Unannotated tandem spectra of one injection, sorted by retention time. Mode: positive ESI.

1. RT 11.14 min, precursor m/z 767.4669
170.9797;3, 195.0042;41, 323.1997;5, 325.2075;7, 465.2411;6, 467.2552;5, 487.2248;6, 489.2379;6
593.4612;5, 594.4528;6, 765.4756;8, 767.4611;100

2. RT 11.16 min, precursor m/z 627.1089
117.0925;15, 157.1021;8, 175.1323;7, 186.1255;8, 313.2017;9, 331.2102;10, 351.2279;13, 371.2428;22
380.2455;20, 389.2504;20, 409.2682;18, 409.7745;7, 437.2875;10, 438.2883;13, 438.7847;11, 447.2899;29
448.3036;8, 467.3103;14, 496.3415;12, 505.3429;13, 525.3463;11, 542.0190;13, 563.3796;24, 583.3883;8
621.4213;17, 622.4214;9, 624.0357;100, 624.3912;9

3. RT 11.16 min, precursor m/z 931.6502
99.0818;3, 117.0923;3, 157.1064;1, 175.1334;2, 186.1240;2, 273.1851;2, 389.2506;2, 447.2902;1
503.3203;1, 505.3344;2, 563.3835;3, 564.3692;2, 621.4235;2, 622.4296;2, 677.4457;1, 679.4669;4
680.4562;2, 737.5026;2, 738.5148;2, 767.4639;8, 768.4698;2, 795.5534;2, 796.5466;2, 853.5871;1
911.6217;2, 929.1628;1, 929.6676;1, 931.6455;100

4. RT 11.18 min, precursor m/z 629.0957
175.1345;2, 186.1247;1, 233.1753;1, 313.1996;1, 371.2418;2, 380.2458;3, 380.7507;1, 389.2552;2
390.2554;1, 409.2658;2, 438.2844;2, 438.7909;1, 447.2959;2, 448.2945;1, 467.3098;2, 467.8134;1
496.3077;1, 496.8260;1, 505.3374;3, 506.3334;1, 525.3492;1, 525.8474;1, 563.3776;3, 583.3882;1
603.3990;1, 621.4201;3, 627.0936;1, 629.0956;100

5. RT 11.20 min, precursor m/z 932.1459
117.0907;1, 157.1062;3, 175.1340;1, 186.1243;3, 215.1475;1, 233.1791;2, 331.2081;1, 389.2509;2
447.2926;3, 505.3409;2, 506.3391;1, 563.3729;2, 564.3868;2, 621.4188;3, 622.4297;1, 679.4619;3
680.4657;1, 737.5085;3, 765.4780;1, 767.4642;8, 768.4654;2, 795.5457;3, 796.5521;1, 853.5824;2
911.6332;2, 929.6658;2, 930.6232;5, 932.1491;100

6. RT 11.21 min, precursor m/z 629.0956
117.0922;1, 186.1254;1, 215.1465;1, 313.1968;1, 331.2078;1, 351.2269;1, 371.2436;1, 380.2459;2
389.2525;2, 409.2660;2, 409.7740;1, 438.2872;2, 438.7901;1, 447.2934;3, 448.2971;1, 467.3097;2
467.8020;1, 496.3277;1, 496.8360;1, 503.3201;1, 505.3344;3, 506.3394;1, 525.3544;1, 554.8740;1
563.3810;3, 564.3808;1, 621.4182;3, 629.0956;100

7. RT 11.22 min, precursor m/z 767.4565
170.9771;3, 184.0609;4, 195.0029;32, 196.0099;3, 323.1979;9, 325.2118;8, 465.2399;4, 467.2486;5
487.2258;6, 489.2328;5, 571.4843;4, 593.4396;5, 597.4869;3, 765.4662;17, 767.4606;100

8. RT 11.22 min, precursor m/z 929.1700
99.0803;84, 117.0917;74, 157.1062;53, 157.1205;66, 175.1336;54, 186.1244;72, 206.1398;34, 215.1455;61
233.1759;89, 273.1892;37, 389.2495;54, 447.2957;61, 503.3220;37, 505.3355;80, 506.3502;40, 563.3782;100
564.3934;45, 621.4250;89, 679.4615;87, 680.4562;34, 737.5107;88, 738.5074;29, 767.4678;63, 795.5471;83
796.5586;34, 853.5898;53, 911.6310;51, 929.1613;42

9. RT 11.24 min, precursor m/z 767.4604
170.9762;3, 184.0742;7, 195.0033;29, 197.0088;4, 323.1951;7, 325.2119;4, 465.2391;6, 467.2505;4
487.2217;6, 489.2303;6, 571.4810;4, 593.4535;7, 594.4687;5, 765.4686;8, 767.4603;100

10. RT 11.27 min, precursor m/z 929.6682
87.0463;43, 99.0802;58, 117.0913;87, 157.1040;60, 157.1225;57, 175.1332;59, 229.1458;42, 233.1750;44
273.1845;46, 417.2452;48, 447.2910;51, 475.2917;86, 505.3338;72, 533.3330;39, 563.3845;93, 591.3738;47
621.4114;67, 649.4168;39, 679.4584;96, 707.4642;48, 737.4976;98, 765.4966;90, 767.4611;100, 795.5356;64
796.5410;59, 854.5995;38, 928.1448;92, 929.6603;45

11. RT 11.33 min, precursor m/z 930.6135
87.0457;4, 117.0914;4, 157.1220;5, 200.1227;3, 475.2834;4, 533.3275;4, 591.3639;4, 707.4561;3
765.4985;5, 767.4592;13, 768.4517;5, 853.5806;3, 882.5888;4, 928.1346;5, 930.6207;100

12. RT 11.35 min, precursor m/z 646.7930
117.0910;34, 157.1051;28, 186.1253;33, 313.1964;33, 351.2264;36, 380.2505;36, 389.2566;79, 439.2826;29
447.2999;100, 467.3121;32, 467.8091;34, 563.3771;27, 583.3976;27, 621.4202;33

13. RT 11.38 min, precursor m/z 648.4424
117.0952;2, 313.1893;1, 322.7068;1, 331.2017;1, 337.1053;1, 342.2032;1, 371.2406;2, 380.2473;3
380.7473;1, 389.2534;3, 409.2672;3, 409.7690;1, 410.2838;1, 429.2888;1, 438.2894;2, 438.7966;1
447.2939;4, 467.3135;2, 467.8103;2, 503.3191;1, 505.3341;3, 506.3420;2, 525.3511;2, 563.3685;2
621.4207;2, 622.4232;1, 641.9346;1, 648.4421;100

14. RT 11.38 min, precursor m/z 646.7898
117.0920;61, 175.1335;35, 186.1227;32, 233.1762;38, 313.1982;39, 331.2127;44, 351.2238;34, 380.2480;57
389.2497;67, 409.2674;96, 438.2895;55, 438.7914;25, 447.2951;69, 448.3017;31, 467.3051;90, 505.2863;29
505.3346;100, 506.3378;26, 525.3621;54, 554.8727;35, 563.3786;58, 564.3730;24, 619.4000;27, 621.4237;62

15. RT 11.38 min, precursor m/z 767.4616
170.9780;4, 184.0757;7, 195.0035;49, 323.1978;6, 325.2090;7, 467.2482;6, 487.2266;10, 489.2377;8
593.4586;5, 765.4711;10, 767.4647;100

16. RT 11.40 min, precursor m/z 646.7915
117.0933;75, 157.1052;41, 175.1297;36, 186.1250;49, 313.1946;39, 331.2110;34, 342.2214;35, 351.2282;41
371.2373;38, 380.2470;29, 389.2553;82, 409.2652;84, 409.7686;30, 429.2924;35, 438.2876;79, 438.7862;50
447.2947;97, 467.3083;76, 467.8168;28, 496.3279;47, 496.8296;36, 505.3421;100, 525.3544;39, 554.3759;28
563.3798;82, 583.3894;31, 621.4213;73, 622.4250;50

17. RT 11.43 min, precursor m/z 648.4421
117.0928;2, 175.1305;1, 186.1243;1, 255.1567;1, 313.2021;1, 351.2287;1, 371.2419;1, 380.2477;2
389.2516;3, 390.2545;1, 409.2678;3, 409.7664;2, 438.2896;2, 438.7919;2, 447.2929;3, 448.3023;1
467.3082;2, 496.3310;1, 496.8360;1, 505.3372;2, 506.3385;1, 525.3492;1, 554.3762;1, 563.3764;2
564.3874;1, 583.3930;1, 621.4269;2, 648.4427;100

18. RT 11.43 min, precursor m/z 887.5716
531.2379;7, 532.2433;3, 548.2484;3, 549.2525;9, 550.2541;3, 559.2342;6, 560.2396;3, 590.2512;3
591.2614;100, 592.2659;42, 593.2665;8, 607.2534;2, 608.2635;19, 609.2712;63, 610.2755;22, 611.2776;5
869.5591;15, 870.5631;10, 871.5683;3, 887.5692;41

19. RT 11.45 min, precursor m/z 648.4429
87.0450;1, 117.0919;1, 157.1056;1, 186.1258;1, 313.1998;1, 331.2090;1, 351.2237;1, 371.2442;1
380.2442;2, 380.7491;1, 389.2520;4, 409.2681;1, 409.7691;1, 438.2881;3, 438.7893;1, 447.2940;3
467.3077;2, 467.8095;1, 496.3346;2, 496.8291;1, 503.3306;1, 505.3371;2, 525.3560;1, 525.8524;1
563.3746;2, 621.4198;2, 622.4242;1, 648.4423;100

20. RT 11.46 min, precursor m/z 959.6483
87.0441;5, 99.0800;4, 115.0727;4, 117.0918;4, 157.1065;7, 157.1217;7, 175.1365;6, 186.1261;8
200.1215;4, 206.1420;5, 215.1440;7, 233.1756;6, 447.2988;4, 475.2847;4, 533.3273;4, 563.3830;7
621.4120;4, 649.4191;7, 679.4547;6, 680.4605;4, 707.4627;4, 737.4961;5, 765.4938;4, 795.5540;7
853.5926;5, 911.6219;4, 957.6803;6, 959.6415;100

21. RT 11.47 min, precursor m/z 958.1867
99.0830;52, 175.1299;48, 186.1220;99, 200.1188;49, 215.1462;54, 233.1742;50, 244.1684;59, 389.2558;37
417.2508;36, 447.2966;48, 475.2862;37, 505.3328;100, 533.3320;41, 563.3784;37, 564.3845;36, 591.3630;41
621.4203;46, 649.4139;58, 679.4641;57, 737.5033;51, 738.5104;47, 765.4990;43, 795.5478;43, 796.5334;57
823.5361;49, 853.5853;51, 911.6316;39, 940.6329;44

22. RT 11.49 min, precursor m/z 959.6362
87.0461;3, 99.0825;5, 101.0978;3, 117.0925;5, 157.1221;5, 175.1302;5, 186.1230;5, 200.1236;6
215.1465;3, 229.1384;3, 417.2504;4, 447.2920;4, 475.2859;4, 505.3341;5, 533.3295;4, 563.3777;3
591.3716;5, 621.4210;7, 622.4349;3, 679.4636;6, 680.4468;3, 707.4500;4, 737.4946;6, 766.5059;3
881.5880;5, 957.1577;3, 957.6639;6, 959.6421;100

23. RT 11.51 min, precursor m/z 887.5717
531.2410;8, 532.2444;3, 548.2426;3, 549.2499;8, 550.2505;3, 559.2356;8, 560.2402;2, 590.2529;2
591.2623;100, 592.2650;39, 593.2674;8, 607.2581;3, 608.2657;16, 609.2714;53, 610.2763;18, 611.2778;4
869.5605;13, 870.5609;10, 871.5679;2, 887.5695;38

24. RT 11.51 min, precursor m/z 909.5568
148.9948;3, 511.2577;2, 537.2278;14, 538.2301;7, 555.2376;15, 556.2434;5, 569.2556;3, 571.2261;3
581.2238;11, 582.2215;4, 587.2707;8, 588.2607;4, 599.2322;3, 613.2456;18, 614.2444;5, 619.4720;5
620.4813;2, 631.1357;3, 631.2568;97, 632.2604;36, 633.2659;8, 745.4837;9, 746.4764;5, 767.4634;3
909.5546;100

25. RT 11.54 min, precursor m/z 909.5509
148.9983;3, 511.2417;2, 537.2290;25, 538.2291;8, 555.2388;22, 556.2461;8, 569.2537;2, 581.2181;13
582.2191;3, 587.2671;12, 588.2582;5, 599.2277;2, 613.2439;13, 614.2482;8, 619.4760;4, 620.4691;3
631.2545;100, 632.2579;36, 633.2598;11, 745.4791;11, 746.4918;3, 767.4533;4, 909.5536;100

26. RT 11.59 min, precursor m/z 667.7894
298.2769;5, 389.2591;3, 409.2699;8, 447.2910;4, 467.8098;3, 496.3328;4, 496.8472;3, 505.3399;5
621.4086;4, 648.6268;4, 667.7898;100

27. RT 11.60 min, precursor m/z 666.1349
117.0936;100, 136.0643;76, 175.1345;59, 351.2285;46, 389.2517;55, 409.2645;95, 409.7698;38, 438.2852;76
447.2797;36, 496.3289;41, 496.8298;36, 503.3171;36, 505.3361;87, 563.3555;46, 591.3868;42, 621.4190;84
649.6365;39, 662.7662;38

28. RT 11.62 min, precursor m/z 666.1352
117.0929;41, 186.1233;76, 313.2100;47, 371.2419;38, 380.2389;47, 389.2542;100, 409.2646;43, 438.2874;59
438.7852;37, 447.2981;57, 467.3034;46, 467.8029;43, 505.3325;51, 525.3569;54, 563.3743;39, 621.4246;92
648.6412;40, 651.4411;39, 651.7664;71, 663.5137;40, 664.4946;39

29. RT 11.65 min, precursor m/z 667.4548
117.0944;1, 118.0897;1, 186.1231;1, 313.1974;1, 322.2013;1, 342.2228;1, 351.2217;2, 371.2395;1
380.2426;2, 389.2514;2, 394.2442;1, 409.2650;3, 438.2904;3, 438.7866;1, 447.2930;2, 467.3119;2
481.3068;1, 496.3347;2, 496.8319;1, 505.3387;3, 525.3492;2, 525.8525;1, 533.3337;1, 554.3723;2
563.3719;3, 621.4173;3, 651.4421;1, 667.4536;100

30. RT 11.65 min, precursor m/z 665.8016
117.0897;41, 157.1066;36, 175.1346;36, 313.2032;53, 342.2170;30, 379.2427;32, 380.2495;51, 389.2433;35
409.2671;53, 409.7695;36, 438.2889;64, 439.2942;36, 445.2935;33, 447.2897;100, 467.3051;39, 467.8137;50
496.3266;41, 505.3324;46, 525.3489;52, 533.3314;34, 539.8467;32, 563.3718;34, 564.3882;33, 621.4139;47
651.7744;43, 663.4669;32

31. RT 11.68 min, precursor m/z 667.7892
87.0446;1, 117.0927;1, 157.1046;1, 175.1361;1, 186.1244;2, 313.1980;1, 351.2217;2, 380.2477;3
389.2516;3, 394.2439;1, 409.2654;3, 409.7627;1, 417.2452;1, 423.2626;1, 438.2901;3, 438.7825;1
447.2943;3, 448.3062;1, 467.3080;2, 496.3333;2, 505.3372;2, 525.3503;2, 525.8521;1, 563.3857;2
621.4182;2, 622.4253;1, 649.4300;1, 667.7879;100

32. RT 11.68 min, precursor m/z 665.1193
87.0445;27, 117.0894;31, 157.1212;29, 175.1349;34, 331.2149;29, 351.2280;34, 371.2437;30, 380.2456;94
389.2509;44, 409.2688;73, 409.7647;31, 437.2816;28, 438.2859;52, 438.7889;33, 447.2944;100, 467.3092;48
467.8158;30, 475.2853;26, 496.3315;38, 496.8275;24, 505.3386;34, 525.3519;30, 554.3724;28, 563.3760;51
564.3780;25, 621.4171;46, 651.7639;36, 652.1108;26

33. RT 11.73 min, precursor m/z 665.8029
117.0909;65, 175.1343;33, 186.1255;72, 215.1449;30, 233.1744;30, 313.1995;42, 331.2058;37, 351.2245;31
371.2454;50, 380.2466;100, 389.2512;95, 409.2675;68, 409.7687;33, 438.2896;83, 438.7924;34, 447.2929;95
467.3116;58, 467.8162;45, 475.2961;34, 496.3279;89, 496.8306;42, 505.3372;76, 525.3525;30, 554.3715;30
563.3735;84, 583.8964;29, 621.4192;80, 651.7722;40

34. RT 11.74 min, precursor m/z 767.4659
170.9812;6, 184.0770;4, 195.0025;50, 323.1964;8, 325.2147;8, 465.2411;10, 467.2660;3, 487.2215;6
489.2373;4, 573.4844;7, 593.4584;4, 667.7936;4, 765.4630;5, 767.4620;100

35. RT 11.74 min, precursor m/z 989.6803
117.0917;3, 175.1325;5, 447.2921;3, 475.2834;3, 505.3292;2, 591.3845;3, 592.3937;2, 621.4282;3
679.4464;3, 707.4659;3, 737.5098;3, 765.5073;2, 795.5571;3, 823.5296;2, 853.6005;3, 987.7123;4
989.6812;100

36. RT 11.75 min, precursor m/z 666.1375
99.0804;24, 117.0928;26, 157.1088;38, 175.1340;36, 186.1239;28, 233.1729;27, 313.1996;45, 342.2198;27
351.2269;40, 371.2395;26, 380.2445;52, 380.7482;28, 389.2509;72, 409.2655;100, 409.7728;41, 438.2913;49
438.7872;43, 447.2929;83, 467.3090;61, 467.8048;31, 496.3300;58, 496.8326;30, 505.3347;70, 506.3454;34
525.3624;35, 525.8510;35, 563.3779;69, 621.4198;67

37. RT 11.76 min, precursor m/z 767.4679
170.9777;4, 184.0699;4, 195.0032;51, 323.1917;4, 325.2101;8, 465.2422;4, 487.2260;3, 489.2330;5
573.4930;7, 574.4952;3, 595.4611;3, 596.4839;4, 667.4548;4, 667.7880;4, 765.4608;8, 767.4653;100

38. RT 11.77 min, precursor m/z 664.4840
117.0937;38, 186.1236;61, 197.1141;30, 351.2300;29, 380.2486;68, 380.7480;35, 389.2497;98, 409.2676;100
409.7682;62, 438.2916;65, 438.7946;56, 447.2976;82, 467.3085;66, 467.8106;39, 468.3136;31, 495.2721;37
496.3302;79, 496.8333;31, 505.3341;84, 506.3391;31, 525.3464;39, 525.8519;35, 551.3336;30, 554.3658;39
563.3770;70, 607.3967;33, 621.4202;80, 622.4244;34

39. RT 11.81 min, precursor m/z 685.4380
685.4376;100

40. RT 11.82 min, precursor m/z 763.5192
59.0642;3, 97.0769;2, 101.0721;100, 102.0743;8, 195.0029;16, 323.1984;3, 467.2556;2, 573.4941;4
574.4949;3, 593.4575;2, 607.3922;2, 761.4711;2

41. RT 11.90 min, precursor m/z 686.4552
87.0453;2, 90.9788;2, 233.1746;2, 371.2422;2, 417.2494;2, 418.2509;2, 423.2634;2, 447.2975;4
452.2906;2, 452.7938;2, 475.2826;4, 481.3059;4, 505.3340;3, 510.3246;3, 525.3500;3, 533.3354;2
554.3728;3, 568.3735;2, 670.7809;4, 671.1169;4, 671.4552;3, 679.4639;3, 683.4291;3, 684.4471;2
686.4540;100

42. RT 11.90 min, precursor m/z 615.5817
615.4656;2, 615.5804;100

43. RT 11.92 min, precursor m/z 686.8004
87.0443;2, 215.1444;2, 351.2212;1, 380.2454;2, 380.7455;1, 394.2404;2, 409.2659;2, 409.7823;1
423.2679;1, 438.2877;3, 438.7900;2, 447.2979;3, 452.2851;2, 467.3089;2, 467.8174;2, 496.3291;2
505.3405;2, 510.3279;2, 510.8259;1, 533.3338;2, 539.3458;3, 563.3768;2, 621.4277;1, 670.7821;2
671.1102;3, 680.4626;1, 684.4368;2, 686.7997;100

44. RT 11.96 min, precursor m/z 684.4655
175.1344;42, 186.1262;42, 371.2403;38, 380.2444;61, 389.2553;91, 409.2702;83, 417.2436;47, 423.2640;38
438.2913;100, 438.7912;52, 447.2931;85, 448.2941;43, 452.2847;37, 467.3076;88, 467.8081;36, 496.3293;72
505.3348;61, 525.3508;78, 554.3730;49, 559.5186;76, 563.3754;73, 583.3931;37, 621.4219;61, 622.4236;51
670.7747;39, 671.1151;42, 679.4682;66, 681.4709;48

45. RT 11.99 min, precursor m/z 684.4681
99.0825;30, 117.0899;59, 175.1342;50, 186.1248;31, 233.1703;42, 244.1672;35, 313.1998;35, 389.2517;51
394.2495;36, 409.2638;100, 409.7679;31, 438.2913;86, 447.2947;83, 467.3129;72, 496.3286;63, 497.3316;28
505.3400;73, 525.3540;44, 525.8621;35, 554.3767;43, 559.5200;66, 560.5200;34, 563.3802;89, 621.4197;75
622.4239;35, 671.1175;35, 679.4586;67

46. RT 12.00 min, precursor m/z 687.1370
117.0922;1, 157.1050;1, 313.2002;1, 331.2118;1, 380.2470;2, 389.2517;1, 409.2641;3, 409.7703;1
423.2755;1, 438.2890;2, 439.2897;1, 447.2940;2, 448.2987;1, 467.3081;2, 467.8126;1, 487.3243;1
496.3283;2, 496.8332;1, 505.3345;1, 525.3526;2, 554.3775;1, 559.5205;2, 563.3835;1, 621.4235;2
679.4615;2, 684.4432;1, 685.4427;3, 687.1378;100

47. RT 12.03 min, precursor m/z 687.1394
117.0899;1, 157.1045;1, 186.1270;1, 273.1841;1, 313.2003;1, 331.2123;1, 351.2216;1, 371.2397;1
380.2488;2, 389.2568;3, 409.2680;2, 438.2899;2, 438.7910;1, 447.2935;2, 467.3065;2, 467.8126;1
496.3308;2, 496.8383;1, 505.3392;1, 525.3523;1, 554.3685;1, 563.3820;2, 564.3785;1, 621.4220;2
679.4620;3, 680.4640;1, 685.4315;2, 687.1387;100

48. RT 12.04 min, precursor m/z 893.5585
539.2426;100, 540.2476;36, 541.2501;7, 583.2339;5, 614.2489;3, 615.2619;29, 616.2596;11, 617.2603;3
893.5582;51

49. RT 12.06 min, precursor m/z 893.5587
538.2357;2, 539.2432;100, 540.2462;38, 541.2511;7, 583.2343;4, 614.2527;4, 615.2593;29, 616.2623;11
617.2701;3, 893.5591;39

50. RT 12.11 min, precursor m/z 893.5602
539.2436;100, 540.2474;38, 541.2477;6, 583.2357;5, 614.2505;4, 615.2605;28, 616.2645;12, 617.2664;2
893.5588;42

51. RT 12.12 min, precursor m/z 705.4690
394.2425;6, 423.2599;5, 452.2856;5, 481.3058;4, 533.3270;4, 539.3500;6, 649.4124;8, 686.8132;18
687.1412;20, 687.4620;4, 690.4542;5, 705.4686;100

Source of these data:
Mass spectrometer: maXis
Method: C18 RP-UHPLC positive maXis
Run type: blank
Study: GFOP - Food - Plate16 fruit/veg
